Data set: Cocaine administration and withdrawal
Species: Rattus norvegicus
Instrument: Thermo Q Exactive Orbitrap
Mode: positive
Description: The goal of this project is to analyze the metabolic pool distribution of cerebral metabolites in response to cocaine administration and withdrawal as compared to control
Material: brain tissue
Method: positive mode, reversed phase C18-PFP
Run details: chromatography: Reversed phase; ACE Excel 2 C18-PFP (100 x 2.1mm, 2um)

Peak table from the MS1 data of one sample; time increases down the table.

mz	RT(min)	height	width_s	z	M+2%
597.8	0.63	4.5e4	3	-	-
721.2	0.63	4.5e4	2	-	-
666.6	0.63	4.5e4	3	-	-
227.1	0.63	4.5e4	3	-	-
891.9	0.63	4.4e4	4	-	-
706.8	0.63	4.4e4	3	-	-
778.0	0.63	4.4e4	3	-	-
661.6	0.63	4.4e4	3	-	-
644.7	0.63	4.3e4	3	-	-
689.3	0.63	4.3e4	4	-	-
561.4	0.63	4.3e4	3	-	-
954.5	0.63	4.3e4	2	-	-
497.8	0.63	4.2e4	4	-	-
930.6	0.63	4.2e4	4	-	-
550.8	0.63	4.2e4	4	-	-
633.9	0.63	4.2e4	3	-	-
850.1	0.63	4.1e4	4	-	-
683.9	0.63	4.1e4	3	-	-
574.1	0.63	4.1e4	5	-	-
565.8	0.63	4.0e4	4	-	-
523.0	0.63	4.0e4	2	-	-
618.4	0.63	4.0e4	5	-	-
668.4	0.63	3.9e4	4	-	-
726.3	0.63	3.9e4	3	1	-
629.5	0.63	3.9e4	2	-	-
956.7	0.63	3.9e4	4	-	-
468.8	0.63	3.8e4	3	-	-
637.8	0.63	3.8e4	4	-	-
479.9	0.63	3.8e4	3	-	-
836.7	0.63	3.7e4	4	-	-
517.1	0.63	3.7e4	3	-	-
701.4	0.63	3.7e4	3	-	-
888.0	0.63	3.7e4	3	-	-
949.5	0.63	3.6e4	3	-	-
507.1	0.63	3.5e4	3	-	-
835.8	0.63	3.5e4	3	-	-
777.0	0.63	3.5e4	2	-	-
793.9	0.63	3.4e4	3	-	-
543.5	0.63	3.2e4	4	-	-
171.0	0.64	1.2e5	5	-	-
114.2	0.64	1.1e5	1	-	-
796.7	0.64	9.3e4	2	1	-
878.8	0.64	8.7e4	3	1	-
953.7	0.64	8.7e4	2	1	-
925.9	0.64	7.8e4	3	1	-
766.0	0.64	7.3e4	2	-	-
980.8	0.64	7.3e4	2	-	-
607.8	0.64	7.1e4	3	-	-
907.9	0.64	6.9e4	3	1	-
815.4	0.64	6.7e4	2	-	-
935.0	0.64	6.5e4	2	1	-
977.6	0.64	6.4e4	4	1	-
915.9	0.64	6.2e4	4	-	-
681.4	0.64	6.2e4	3	-	-
723.3	0.64	6.2e4	2	-	-
822.6	0.64	6.2e4	3	-	-
965.8	0.64	5.9e4	4	-	-
752.6	0.64	5.9e4	3	-	-
693.6	0.64	5.8e4	3	-	-
811.7	0.64	5.8e4	2	-	-
203.2	0.64	5.6e4	3	-	-
884.7	0.64	5.6e4	3	-	-
851.7	0.64	5.4e4	3	-	-
932.3	0.64	5.4e4	3	-	-
750.8	0.64	5.3e4	4	-	-
727.6	0.64	5.3e4	4	-	-
669.2	0.64	5.2e4	3	-	-
710.5	0.64	5.2e4	4	-	-
735.5	0.64	5.2e4	4	-	-
945.1	0.64	5.1e4	3	-	-
329.0	0.64	4.9e4	3	-	-
487.8	0.64	4.8e4	3	-	-
995.2	0.64	4.7e4	5	-	-
983.8	0.64	4.6e4	4	-	-
651.5	0.64	4.5e4	3	-	-
829.1	0.64	4.5e4	4	-	-
971.8	0.64	4.5e4	4	-	-
676.5	0.64	4.5e4	5	-	-
800.6	0.64	4.3e4	4	1	-
969.9	0.64	4.2e4	4	1	-
790.2	0.64	4.1e4	3	-	-
699.7	0.64	3.9e4	5	-	-
520.8	0.64	3.8e4	4	-	-
685.5	0.64	3.5e4	5	-	-
913.5	0.64	3.5e4	3	-	-
491.8	0.64	3.4e4	3	-	-
904.6	0.64	3.4e4	5	-	-
780.7	0.64	3.3e4	5	-	-
337.2	0.64	9.7e4	1	-	-
201.2	0.64	8.5e4	2	-	-
230.9	0.64	7.9e4	1	-	-
675.1	0.64	6.5e4	3	-	-
996.4	0.64	6.0e4	2	1	-
664.6	0.64	5.9e4	4	-	-
408.0	0.64	5.7e4	2	-	-
957.4	0.64	5.5e4	1	-	-
976.4	0.64	5.5e4	5	-	-
896.1	0.64	5.3e4	3	1	-
590.7	0.64	5.2e4	3	-	-
739.7	0.64	5.0e4	4	-	-
